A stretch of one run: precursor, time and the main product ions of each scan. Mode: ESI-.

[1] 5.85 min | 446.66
top | 126.90

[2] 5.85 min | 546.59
top | 126.90
low | 105.02; 217.98

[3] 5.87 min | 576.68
top | 126.90; 112.98
high | 114.99; 312.82; 314.81; 316.81; 236.90; 270.82; 190.91; 313.82
mid | 314.84

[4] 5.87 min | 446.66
top | 126.90

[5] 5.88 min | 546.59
top | 126.91

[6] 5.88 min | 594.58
top | 126.90
low | 320.76

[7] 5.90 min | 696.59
top | 126.90; 524.68
mid | 432.73

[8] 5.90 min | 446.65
top | 126.90

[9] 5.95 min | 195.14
top | 195.14

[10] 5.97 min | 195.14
top | 195.14

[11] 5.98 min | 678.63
top | 436.87; 126.90; 316.95
high | 390.75; 420.84; 314.95; 307.89; 438.87; 470.75; 402.84; 564.50; 100.99; 170.85; 419.09

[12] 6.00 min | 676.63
top | 314.95; 436.87; 434.87
high | 182.82; 126.91; 316.95; 308.90; 406.84; 438.87; 322.83; 515.80; 376.85; 676.63; 338.92; 484.77
mid | 394.77

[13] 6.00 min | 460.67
top | 380.15

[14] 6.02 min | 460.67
top | 397.18

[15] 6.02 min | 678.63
top | 126.90; 316.95
high | 436.87; 404.84; 434.87; 314.95; 388.75; 486.77; 131.03; 420.84; 678.63; 308.89; 221.01; 160.84; 317.96; 439.88; 438.87; 356.88

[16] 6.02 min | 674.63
top | 126.90; 131.04; 436.87
high | 402.85; 316.95; 308.90

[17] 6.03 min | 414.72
top | 269.21; 126.91; 195.02

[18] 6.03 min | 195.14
top | 195.14; 138.07
high | 195.13

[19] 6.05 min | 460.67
top | 126.91

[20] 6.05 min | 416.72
top | 126.91

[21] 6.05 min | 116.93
top | 100.93; 116.93

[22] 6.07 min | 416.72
top | 126.91
high | 345.25

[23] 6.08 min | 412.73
top | 228.90; 324.84

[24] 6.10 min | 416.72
top | 204.04; 126.91; 345.25

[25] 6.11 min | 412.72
top | 126.90

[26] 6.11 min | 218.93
top | 126.90
mid | 218.93

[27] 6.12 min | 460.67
top | 268.91; 126.91

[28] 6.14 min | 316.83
top | 113.06

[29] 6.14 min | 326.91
top | 300.94

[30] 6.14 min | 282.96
top | 128.89; 128.89

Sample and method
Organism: Asparagopsis taxiformis
Instrument: Bruker timsTOF
Study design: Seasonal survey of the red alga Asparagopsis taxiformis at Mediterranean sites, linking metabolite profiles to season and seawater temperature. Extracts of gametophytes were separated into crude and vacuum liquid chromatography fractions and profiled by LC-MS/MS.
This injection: material: gametophyte thalli; sampling year: 2021; time: Fall; month: 10; site: Shikmona
Data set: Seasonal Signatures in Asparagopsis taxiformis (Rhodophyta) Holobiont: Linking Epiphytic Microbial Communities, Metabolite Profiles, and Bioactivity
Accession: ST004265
